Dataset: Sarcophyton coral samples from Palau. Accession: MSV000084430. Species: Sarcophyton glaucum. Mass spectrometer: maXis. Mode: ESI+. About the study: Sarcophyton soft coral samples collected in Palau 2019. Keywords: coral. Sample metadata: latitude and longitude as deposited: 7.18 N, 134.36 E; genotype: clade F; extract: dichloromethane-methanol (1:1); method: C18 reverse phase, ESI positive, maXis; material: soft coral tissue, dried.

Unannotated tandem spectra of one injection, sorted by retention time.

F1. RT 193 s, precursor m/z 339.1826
79.0178 = 3
81.0335 = 4
105.0418 = 4
119.0575 = 3
133.0732 = 3
135.0886 = 3
145.0759 = 4
147.0885 = 5
149.0689 = 4
149.1021 = 3
157.0764 = 3
199.1272 = 4
232.9550 = 3
339.1823 = 100

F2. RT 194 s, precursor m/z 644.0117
280.2528 = 6
325.2017 = 50
326.2053 = 14
327.2179 = 34
328.2290 = 7
339.1814 = 100
340.1859 = 23
341.1970 = 45
342.1968 = 16
343.2160 = 5
357.1934 = 9
502.4829 = 5
602.0209 = 15
644.0098 = 16

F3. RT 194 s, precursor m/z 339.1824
91.0181 = 1
93.0351 = 2
105.0378 = 2
107.0543 = 2
116.0323 = 1
121.0692 = 1
131.0555 = 2
133.0747 = 1
142.0511 = 1
145.0750 = 1
159.0888 = 2
169.0824 = 1
255.0600 = 1
339.1820 = 100

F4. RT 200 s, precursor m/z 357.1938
93.0371 = 2
105.0400 = 3
109.0348 = 2
145.0764 = 5
157.0753 = 3
159.0905 = 2
197.1120 = 2
297.1333 = 19
298.1354 = 2
315.1812 = 2
327.1829 = 2
339.1808 = 4
355.1780 = 35
357.1941 = 100

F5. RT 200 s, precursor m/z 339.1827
91.0196 = 19
93.0344 = 16
105.0379 = 15
109.0687 = 12
133.0740 = 14
141.0410 = 12
142.0495 = 16
145.0754 = 13
149.0691 = 13
151.0860 = 10
155.0602 = 11
159.0534 = 12
161.0703 = 11
339.1795 = 100

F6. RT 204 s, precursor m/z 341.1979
84.9227 = 3
93.0354 = 4
94.0413 = 4
133.0717 = 5
135.0896 = 4
145.0760 = 4
149.0695 = 4
157.0740 = 4
198.1171 = 4
208.1005 = 3
225.0973 = 3
323.1925 = 4
339.1822 = 21
341.1979 = 100

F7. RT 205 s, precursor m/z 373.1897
105.0368 = 19
143.0592 = 14
149.0703 = 10
192.1522 = 15
247.9204 = 12
288.9696 = 15
297.9813 = 15
313.9331 = 11
327.1457 = 13
331.9402 = 14
355.9457 = 10
371.1775 = 13
371.2346 = 17
373.1880 = 100

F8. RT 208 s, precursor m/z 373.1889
79.0165 = 9
95.0153 = 11
119.0579 = 13
143.0563 = 9
159.0913 = 11
171.0948 = 11
313.1723 = 9
325.1591 = 12
327.1478 = 10
339.1796 = 14
341.1634 = 9
355.9411 = 10
371.1736 = 15
373.1889 = 100

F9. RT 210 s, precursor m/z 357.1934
93.0347 = 4
119.0550 = 7
121.0699 = 5
131.0579 = 4
145.0748 = 6
175.0913 = 4
325.1633 = 5
339.1875 = 7
341.1981 = 4
355.1772 = 100
357.1930 = 84

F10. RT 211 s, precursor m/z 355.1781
93.0355 = 6
131.0577 = 7
159.0927 = 4
161.0696 = 5
161.1111 = 5
163.0513 = 4
195.0119 = 6
197.0787 = 4
213.0232 = 7
219.0456 = 4
253.0600 = 4
338.1897 = 9
339.1808 = 15
355.1779 = 100

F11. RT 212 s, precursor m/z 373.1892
95.0515 = 17
105.0369 = 12
135.0517 = 9
145.0770 = 13
147.0897 = 11
159.0531 = 9
173.0704 = 8
189.0667 = 9
247.9160 = 9
313.9309 = 11
339.1834 = 8
341.1560 = 8
371.1738 = 50
373.1870 = 100

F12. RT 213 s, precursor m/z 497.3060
329.1835 = 20
329.6857 = 9
337.1822 = 11
337.6841 = 5
338.1895 = 100
338.6913 = 48
339.1931 = 12
346.1878 = 5
347.1951 = 46
347.6966 = 21
348.1987 = 5
375.1747 = 6

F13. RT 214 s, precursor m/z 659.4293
339.1823 = 20
340.1855 = 5
341.1980 = 100
342.2015 = 21
343.2109 = 9

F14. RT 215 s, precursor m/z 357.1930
91.0223 = 7
107.0539 = 3
133.0709 = 5
155.0579 = 3
157.0750 = 4
159.0935 = 4
161.0710 = 3
171.0927 = 3
175.0499 = 3
177.0658 = 3
187.0869 = 3
339.1832 = 10
355.1769 = 35
357.1934 = 100

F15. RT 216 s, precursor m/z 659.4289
339.1827 = 14
340.1848 = 4
341.1979 = 100
342.2014 = 22
343.2136 = 18

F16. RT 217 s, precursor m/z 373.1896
105.0386 = 9
107.0538 = 15
145.0748 = 13
146.0432 = 11
189.1010 = 11
247.9162 = 22
276.9671 = 10
327.1434 = 14
331.9382 = 9
351.9516 = 10
355.1818 = 12
371.1713 = 27
371.2079 = 16
373.1893 = 100

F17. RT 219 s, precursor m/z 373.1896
107.0523 = 10
121.0712 = 9
146.0715 = 7
201.0703 = 12
203.0466 = 12
227.0861 = 11
228.0908 = 9
247.9163 = 8
325.1676 = 11
355.1758 = 14
357.1946 = 9
371.1722 = 27
371.2040 = 16
373.1890 = 100

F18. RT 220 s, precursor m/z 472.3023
152.0435 = 4
249.2004 = 8
251.1803 = 4
308.2621 = 4
337.2585 = 4
341.1978 = 4
343.2165 = 10
392.3014 = 8
408.3025 = 100
409.3058 = 23
410.3076 = 6
457.2832 = 5
458.2760 = 4
472.3021 = 73

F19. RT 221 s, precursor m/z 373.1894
119.0561 = 5
131.0556 = 3
135.0536 = 5
159.0947 = 3
169.0782 = 4
171.0927 = 3
203.0477 = 3
259.1205 = 3
299.1498 = 3
327.1490 = 5
341.1640 = 4
355.1804 = 7
371.1738 = 16
373.1889 = 100

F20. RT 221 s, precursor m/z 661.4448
341.1981 = 100
342.2015 = 22
343.2123 = 12

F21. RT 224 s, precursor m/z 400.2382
93.0374 = 1
100.0791 = 10
115.9286 = 1
133.9418 = 1
169.0780 = 1
173.0702 = 1
246.1308 = 1
339.1806 = 3
340.1859 = 1
341.1950 = 2
342.2054 = 1
355.1770 = 1
357.1893 = 1
400.2380 = 100

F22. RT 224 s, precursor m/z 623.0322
289.9300 = 5
331.9421 = 8
351.9497 = 7
393.9630 = 16
413.9709 = 10
415.9648 = 9
455.9821 = 14
457.9799 = 4
475.9880 = 17
477.9850 = 31
540.0037 = 79
541.0070 = 9
558.0154 = 27
623.0316 = 100

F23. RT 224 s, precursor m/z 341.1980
91.0231 = 2
105.0392 = 3
130.9739 = 2
131.0573 = 2
133.0720 = 6
145.0699 = 3
161.0719 = 2
161.1056 = 2
189.0710 = 2
197.0774 = 2
203.0067 = 3
227.0786 = 2
339.1805 = 40
341.1973 = 100

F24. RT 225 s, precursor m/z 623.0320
289.9289 = 6
331.9427 = 10
351.9498 = 7
393.9620 = 18
413.9705 = 12
415.9666 = 11
455.9824 = 17
457.9784 = 6
475.9896 = 18
477.9851 = 30
540.0042 = 85
541.0059 = 9
558.0147 = 26
623.0322 = 100

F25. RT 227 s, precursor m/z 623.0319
289.9292 = 7
331.9422 = 10
351.9495 = 8
393.9621 = 18
413.9696 = 11
415.9652 = 11
455.9815 = 16
457.9804 = 4
475.9882 = 19
477.9843 = 32
540.0034 = 83
541.0065 = 9
558.0153 = 28
623.0319 = 100

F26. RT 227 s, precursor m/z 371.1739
188.0224 = 9
311.1487 = 7
325.1289 = 100
326.1325 = 13
339.1463 = 21
371.1714 = 8

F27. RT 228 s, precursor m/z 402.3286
100.0795 = 57
105.0389 = 18
133.0728 = 13
145.0751 = 18
171.0924 = 14
194.0340 = 10
309.1251 = 11
341.1974 = 43
343.2099 = 38
357.1621 = 12
375.1710 = 16
399.2036 = 14
400.2368 = 100
402.3318 = 43

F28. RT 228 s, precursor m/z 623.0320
289.9296 = 6
331.9425 = 10
351.9502 = 7
393.9622 = 18
413.9694 = 12
415.9657 = 12
455.9825 = 15
457.9790 = 5
475.9896 = 18
477.9845 = 30
540.0038 = 84
541.0062 = 8
558.0159 = 28
623.0320 = 100

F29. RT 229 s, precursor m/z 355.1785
105.0376 = 3
145.0739 = 3
147.0516 = 4
187.0874 = 5
201.1048 = 5
233.0999 = 4
243.1199 = 3
285.1329 = 3
297.1672 = 3
311.1515 = 4
313.1630 = 3
325.1656 = 8
339.1799 = 3
355.1773 = 100

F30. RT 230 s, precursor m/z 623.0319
289.9298 = 5
331.9424 = 10
351.9504 = 7
393.9629 = 17
413.9706 = 13
415.9655 = 11
455.9814 = 15
457.9807 = 6
475.9898 = 17
477.9848 = 31
540.0038 = 84
541.0082 = 9
558.0155 = 26
623.0319 = 100

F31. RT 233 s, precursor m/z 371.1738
133.0708 = 4
188.0219 = 14
227.0834 = 6
311.1480 = 10
325.1295 = 100
326.1323 = 14
327.1451 = 77
328.1490 = 8
339.1476 = 16
341.1612 = 12
353.1603 = 7
371.1744 = 15

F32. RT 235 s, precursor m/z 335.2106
93.0358 = 65
105.0376 = 76
107.0534 = 100
119.0558 = 85
121.0709 = 67
131.0573 = 65
133.0731 = 71
135.0524 = 73
145.0740 = 80
147.0901 = 67
149.0692 = 76
159.0915 = 86
161.0710 = 64
175.0889 = 71

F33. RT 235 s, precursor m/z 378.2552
107.0536 = 33
109.0700 = 10
133.0736 = 9
135.0522 = 60
137.0683 = 16
145.0741 = 8
151.0857 = 11
159.0902 = 10
161.0722 = 8
163.0510 = 100
179.0834 = 12
180.1153 = 26
205.1013 = 9
297.1704 = 11

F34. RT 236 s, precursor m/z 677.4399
339.1818 = 7
340.1879 = 7
341.1978 = 100
342.2010 = 20
343.2134 = 55
344.2168 = 12
345.2271 = 4
357.1939 = 56
358.1973 = 14
359.2053 = 6

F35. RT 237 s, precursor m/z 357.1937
133.0335 = 26
162.0406 = 15
173.0703 = 35
175.0493 = 12
187.0868 = 12
201.1042 = 13
243.1177 = 18
257.1349 = 24
283.1523 = 13
297.1696 = 15
312.1574 = 17
325.1651 = 52
340.1898 = 20
357.1935 = 100

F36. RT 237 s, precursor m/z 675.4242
339.1824 = 6
341.1982 = 100
342.2014 = 21
343.2122 = 10
357.1941 = 20
358.1972 = 4

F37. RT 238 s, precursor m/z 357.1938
119.0564 = 4
133.0333 = 6
157.0750 = 4
162.0406 = 6
173.0704 = 13
175.0498 = 5
243.1206 = 5
257.1367 = 6
297.1673 = 5
312.1592 = 5
325.1646 = 13
340.1917 = 4
355.1779 = 7
357.1934 = 100

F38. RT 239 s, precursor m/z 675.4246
341.1980 = 100
342.2020 = 24
343.2100 = 5
355.1765 = 6
357.1936 = 15
359.2094 = 6

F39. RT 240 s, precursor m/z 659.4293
339.1825 = 9
341.1980 = 100
342.2013 = 21
343.2130 = 20

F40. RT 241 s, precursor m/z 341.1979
93.0350 = 2
105.0371 = 2
109.0698 = 2
119.0555 = 2
131.0582 = 2
133.0726 = 2
161.1083 = 2
173.0716 = 2
185.1112 = 2
188.0715 = 1
229.1039 = 1
241.1420 = 2
339.1815 = 12
341.1975 = 100

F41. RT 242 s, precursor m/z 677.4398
313.1651 = 6
339.1825 = 14
340.1856 = 5
341.1980 = 100
342.2010 = 20
343.2124 = 36
344.2166 = 7
355.1792 = 6
357.1937 = 32
358.1969 = 9
359.2094 = 47
360.2122 = 11
361.2259 = 5

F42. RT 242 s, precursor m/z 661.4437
325.2035 = 4
339.1826 = 7
341.1982 = 100
342.2017 = 25
343.2137 = 47
344.2182 = 11
345.2269 = 5

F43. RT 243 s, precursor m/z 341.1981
92.0221 = 1
105.0384 = 2
107.0532 = 2
109.0713 = 1
119.0551 = 2
130.9719 = 2
131.0550 = 1
135.0892 = 2
143.0566 = 1
146.0773 = 1
157.0733 = 1
173.0730 = 1
339.1812 = 19
341.1976 = 100

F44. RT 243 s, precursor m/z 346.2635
93.0363 = 30
95.0148 = 24
98.0266 = 35
105.0374 = 46
107.0548 = 29
119.0565 = 31
130.9731 = 25
131.0584 = 26
145.0743 = 45
159.0935 = 25
173.1087 = 24
328.2499 = 36
344.2184 = 100
346.2631 = 69

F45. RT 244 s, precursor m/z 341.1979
91.0198 = 2
105.0366 = 2
107.0530 = 3
109.0695 = 2
131.0564 = 2
143.0560 = 2
145.0744 = 2
147.0898 = 3
157.0765 = 2
159.0885 = 2
161.0681 = 2
188.0748 = 2
339.1822 = 29
341.1982 = 100

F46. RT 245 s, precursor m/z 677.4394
187.0879 = 5
313.1647 = 8
339.1830 = 24
340.1890 = 11
341.1979 = 68
342.2025 = 16
343.2137 = 100
344.2164 = 19
345.2278 = 7
355.1785 = 12
357.1935 = 75
358.1970 = 22
359.2087 = 23
361.2236 = 5

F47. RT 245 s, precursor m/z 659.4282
339.1826 = 25
340.1854 = 8
341.1979 = 92
342.2017 = 17
343.2132 = 100
344.2176 = 18
345.2271 = 6
357.1937 = 5

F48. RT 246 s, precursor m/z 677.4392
313.1654 = 48
339.1830 = 22
340.1863 = 13
341.1979 = 91
342.2021 = 22
343.2132 = 88
344.2174 = 18
345.2290 = 8
355.1781 = 16
356.1801 = 8
357.1937 = 100
358.1973 = 22
359.2093 = 91
360.2133 = 23

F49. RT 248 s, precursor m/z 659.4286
339.1824 = 16
341.1982 = 100
342.2016 = 21
343.2137 = 48
344.2170 = 8

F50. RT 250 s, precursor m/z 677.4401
313.1652 = 71
314.1681 = 14
327.1812 = 7
339.1826 = 23
340.1866 = 7
341.1979 = 100
342.2018 = 25
343.2134 = 76
344.2175 = 13
345.2283 = 6
357.1943 = 20
358.1960 = 4
359.2095 = 80
360.2124 = 17

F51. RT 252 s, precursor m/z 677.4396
311.1487 = 5
313.1651 = 11
325.1670 = 6
339.1823 = 12
340.1875 = 7
341.1980 = 100
342.2013 = 22
343.2123 = 38
344.2157 = 7
355.1792 = 9
357.1935 = 68
358.1979 = 16
359.2090 = 45
360.2116 = 10

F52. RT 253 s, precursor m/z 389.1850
93.0360 = 9
98.9438 = 10
105.0369 = 9
156.0123 = 10
159.0904 = 10
185.0748 = 8
195.0781 = 9
305.1332 = 8
311.1495 = 13
329.1602 = 8
331.1786 = 8
371.1790 = 9
387.2070 = 48
389.1857 = 100

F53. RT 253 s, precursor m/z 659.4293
333.2317 = 7
339.1827 = 20
340.1830 = 6
341.1979 = 100
342.2024 = 21
343.2135 = 88
344.2178 = 15
345.2277 = 8
355.1773 = 5
357.1909 = 5
359.2090 = 4

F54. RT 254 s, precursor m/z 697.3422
276.1133 = 1
341.1992 = 1
343.2122 = 5
344.2172 = 2
345.2242 = 1
357.1451 = 6
357.1909 = 1
359.2106 = 2
365.0985 = 1
373.1920 = 1
535.2846 = 12
536.2888 = 3
695.3300 = 3
697.3420 = 100

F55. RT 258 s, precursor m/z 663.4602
341.1980 = 100
342.2017 = 41
343.2130 = 63
344.2169 = 15

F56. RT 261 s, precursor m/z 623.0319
289.9311 = 5
331.9417 = 9
351.9518 = 6
393.9631 = 18
413.9710 = 12
415.9661 = 12
455.9831 = 16
457.9788 = 5
475.9886 = 19
477.9852 = 32
540.0035 = 88
541.0070 = 11
558.0155 = 29
623.0322 = 100

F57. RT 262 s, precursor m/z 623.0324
289.9292 = 6
331.9420 = 9
351.9506 = 6
393.9628 = 19
413.9700 = 13
415.9663 = 12
455.9821 = 18
457.9797 = 6
475.9891 = 18
477.9849 = 31
540.0037 = 89
541.0068 = 10
558.0162 = 26
623.0316 = 100

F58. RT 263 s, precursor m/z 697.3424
323.1864 = 9
339.1845 = 12
341.1974 = 13
343.2144 = 10
359.2076 = 6
373.1848 = 7
374.1930 = 7
375.2028 = 20
379.1750 = 14
381.1888 = 5
383.2090 = 18
385.2253 = 10
535.2852 = 13
697.3423 = 100

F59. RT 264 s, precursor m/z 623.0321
289.9303 = 6
331.9428 = 8
351.9500 = 5
393.9628 = 14
413.9689 = 11
415.9651 = 9
455.9834 = 12
457.9799 = 4
475.9886 = 16
477.9844 = 29
540.0034 = 74
541.0078 = 9
558.0143 = 24
623.0320 = 100

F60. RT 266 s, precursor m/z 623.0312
289.9300 = 4
331.9423 = 6
351.9507 = 5
393.9626 = 13
413.9695 = 9
415.9650 = 9
455.9816 = 13
457.9799 = 4
475.9891 = 15
477.9850 = 25
540.0035 = 73
541.0056 = 8
558.0150 = 25
623.0316 = 100

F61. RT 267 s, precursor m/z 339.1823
93.0352 = 4
105.0390 = 5
119.0568 = 5
121.0715 = 6
123.0514 = 3
133.0728 = 6
135.0511 = 3
135.0908 = 4
145.0730 = 3
147.0893 = 4
149.0715 = 3
157.0734 = 3
159.0933 = 5
339.1823 = 100

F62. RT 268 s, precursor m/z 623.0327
289.9313 = 4
331.9425 = 9
351.9502 = 6
393.9628 = 16
413.9702 = 9
415.9658 = 11
455.9818 = 15
457.9768 = 5
475.9891 = 17
477.9842 = 29
540.0038 = 84
541.0070 = 10
558.0143 = 26
623.0314 = 100

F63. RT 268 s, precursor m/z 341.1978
93.0367 = 2
107.0537 = 2
109.0685 = 3
159.0910 = 2
181.0793 = 2
339.1811 = 45
341.1980 = 100

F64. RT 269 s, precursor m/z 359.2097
105.0386 = 19
119.0562 = 32
131.0576 = 19
136.9938 = 20
143.0578 = 15
147.0903 = 28
187.0884 = 18
229.1025 = 17
243.1180 = 20
299.1852 = 18
313.1636 = 16
339.1776 = 20
357.1931 = 100
359.2099 = 95

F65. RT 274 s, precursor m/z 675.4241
136.9931 = 7
339.1820 = 20
340.1861 = 5
341.1981 = 100
342.2017 = 20
343.2137 = 59
344.2177 = 9
355.1775 = 10
357.1933 = 18
358.1548 = 6
359.2096 = 17

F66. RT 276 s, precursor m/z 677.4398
136.9929 = 4
339.1848 = 8
341.1984 = 44
342.2025 = 14
343.2141 = 100
344.2170 = 21
355.1768 = 13
357.1938 = 34
358.1570 = 11
358.1973 = 9
359.2089 = 18
360.2142 = 4
675.3578 = 11

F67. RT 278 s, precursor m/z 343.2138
91.0201 = 1
93.0372 = 2
95.0515 = 1
105.0381 = 2
107.0547 = 2
109.0688 = 1
119.0546 = 2
121.0704 = 1
131.0566 = 2
145.0751 = 1
159.0919 = 1
173.1105 = 1
341.1969 = 23
343.2139 = 100

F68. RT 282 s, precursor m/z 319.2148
105.0379 = 78
107.0538 = 75
119.0555 = 88
131.0573 = 64
133.0729 = 76
143.0585 = 98
145.0747 = 100
147.0903 = 81
157.0758 = 71
159.0918 = 81
163.0873 = 84
171.0933 = 72
282.2645 = 69
301.2028 = 94

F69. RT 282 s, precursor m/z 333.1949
93.0359 = 8
109.0701 = 10
119.0556 = 9
121.0719 = 8
135.0529 = 10
137.0681 = 10
149.0704 = 16
165.0669 = 100
166.0695 = 11
177.0672 = 11
189.0695 = 14
191.0853 = 8
203.0858 = 36
283.1544 = 8

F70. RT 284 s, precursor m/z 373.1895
105.0386 = 5
107.0537 = 7
131.0543 = 5
145.0737 = 6
157.0769 = 6
159.0880 = 6
171.0889 = 4
175.0893 = 4
229.9051 = 5
311.1467 = 4
313.1353 = 4
371.1781 = 9
371.2078 = 18
373.1888 = 100

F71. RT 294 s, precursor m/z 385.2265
93.0359 = 4
105.0378 = 4
107.0528 = 3
119.0554 = 4
121.0710 = 3
133.0720 = 3
145.0741 = 4
147.0898 = 2
159.0915 = 3
323.1839 = 3
325.2023 = 26
326.2058 = 5
383.2124 = 4
385.2263 = 100

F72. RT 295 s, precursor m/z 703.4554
325.2025 = 6
339.1832 = 22
340.1861 = 4
341.1982 = 36
342.2008 = 8
343.2137 = 11
383.2108 = 4
385.2265 = 100
386.2311 = 25

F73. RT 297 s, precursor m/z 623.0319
289.9274 = 5
331.9431 = 7
351.9488 = 7
393.9616 = 17
413.9695 = 9
415.9661 = 9
455.9828 = 14
457.9811 = 5
475.9888 = 15
477.9840 = 30
540.0039 = 81
541.0071 = 8
558.0153 = 24
623.0319 = 100

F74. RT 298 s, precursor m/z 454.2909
152.0410 = 5
290.2477 = 8
319.2498 = 12
320.2543 = 7
374.2961 = 10
375.2964 = 6
390.2897 = 100
391.2920 = 24
392.2904 = 5
434.2655 = 5
439.2665 = 5
454.2899 = 67

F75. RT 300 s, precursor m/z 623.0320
325.2018 = 18
331.9435 = 8
351.9494 = 7
393.9626 = 19
413.9708 = 10
415.9655 = 10
455.9822 = 15
457.9777 = 5
475.9890 = 17
477.9854 = 31
540.0030 = 83
541.0065 = 7
558.0147 = 25
623.0316 = 100

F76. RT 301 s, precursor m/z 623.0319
289.9288 = 5
325.2022 = 8
331.9431 = 9
351.9495 = 6
393.9623 = 15
413.9702 = 8
415.9660 = 11
455.9825 = 16
475.9887 = 17
477.9849 = 30
540.0038 = 81
541.0062 = 8
558.0147 = 26
623.0317 = 100

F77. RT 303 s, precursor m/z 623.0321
289.9286 = 4
331.9423 = 10
351.9489 = 5
393.9619 = 15
413.9702 = 10
415.9655 = 10
455.9814 = 14
457.9781 = 5
475.9886 = 16
477.9850 = 28
540.0032 = 76
541.0056 = 9
558.0145 = 25
623.0317 = 100

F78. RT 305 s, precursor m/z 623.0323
289.9298 = 4
331.9429 = 8
351.9511 = 6
393.9630 = 15
413.9694 = 9
415.9670 = 9
455.9819 = 14
457.9780 = 4
475.9883 = 16
477.9857 = 29
540.0035 = 74
541.0045 = 10
558.0148 = 26
623.0319 = 100

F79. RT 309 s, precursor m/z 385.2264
107.0539 = 3
323.1861 = 7
325.2024 = 17
326.2063 = 3
383.2106 = 39
385.2263 = 100

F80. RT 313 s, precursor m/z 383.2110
91.0201 = 1
95.0504 = 1
105.0378 = 1
107.0544 = 2
119.0559 = 1
121.0723 = 2
133.0728 = 2
135.0883 = 1
147.0901 = 1
323.1868 = 16
324.1900 = 3
325.2027 = 3
341.1991 = 2
383.2111 = 100

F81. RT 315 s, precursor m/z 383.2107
323.1860 = 14
325.2009 = 10
341.1976 = 100
342.2015 = 31
383.2099 = 91

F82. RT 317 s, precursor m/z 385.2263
95.0165 = 1
107.0528 = 2
149.0700 = 1
323.1854 = 7
324.1908 = 2
325.2023 = 15
326.2053 = 2
341.1693 = 3
341.1975 = 4
342.2009 = 5
343.2080 = 2
369.1633 = 2
383.2108 = 24
385.2261 = 100

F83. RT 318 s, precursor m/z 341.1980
107.0536 = 3
119.0550 = 2
133.0725 = 3
145.0738 = 2
146.0421 = 5
147.0509 = 2
159.0537 = 6
173.0692 = 4
199.0891 = 4
242.1093 = 2
309.1695 = 13
323.1886 = 2
339.1828 = 12
341.1976 = 100

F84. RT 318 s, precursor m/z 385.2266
93.0365 = 1
95.0162 = 1
105.0376 = 1
107.0541 = 2
119.0554 = 1
121.0713 = 1
133.0731 = 1
145.0740 = 1
159.0932 = 1
323.1861 = 2
325.2019 = 14
326.2053 = 2
383.2104 = 8
385.2262 = 100

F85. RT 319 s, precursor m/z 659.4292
146.0434 = 4
159.0532 = 7
173.0714 = 4
242.1107 = 6
309.1697 = 7
323.1857 = 6
324.1933 = 5
339.1822 = 22
340.1874 = 6
341.1982 = 100
342.2010 = 21
343.2135 = 31
344.2180 = 5

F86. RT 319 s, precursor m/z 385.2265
93.0361 = 1
95.0532 = 1
105.0384 = 1
107.0537 = 2
119.0554 = 1
121.0710 = 1
133.0730 = 1
145.0759 = 1
159.0910 = 1
323.1852 = 2
325.2029 = 15
326.2051 = 2
383.2108 = 9
385.2263 = 100

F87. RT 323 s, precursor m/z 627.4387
323.1868 = 6
325.2024 = 100
326.2058 = 21
327.2162 = 11

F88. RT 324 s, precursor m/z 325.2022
95.0517 = 1
105.0375 = 2
107.0538 = 1
119.0547 = 1
131.0565 = 1
133.0738 = 2
143.0601 = 1
145.0744 = 2
155.0118 = 1
157.0748 = 2
169.0751 = 1
189.0829 = 2
323.1872 = 16
325.2020 = 100

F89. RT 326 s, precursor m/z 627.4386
322.1940 = 14
322.6957 = 7
323.1878 = 10
325.2024 = 100
326.2057 = 21
331.1992 = 10
331.7011 = 5

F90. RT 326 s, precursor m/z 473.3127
321.1861 = 8
322.1938 = 100
322.6958 = 50
323.1969 = 12
331.1993 = 67
331.7012 = 34
332.2022 = 8

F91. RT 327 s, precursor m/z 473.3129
321.1858 = 13
321.6864 = 6
322.1938 = 100
322.6956 = 47
323.1970 = 12
331.1993 = 71
331.7012 = 38
332.2022 = 8
470.2873 = 5
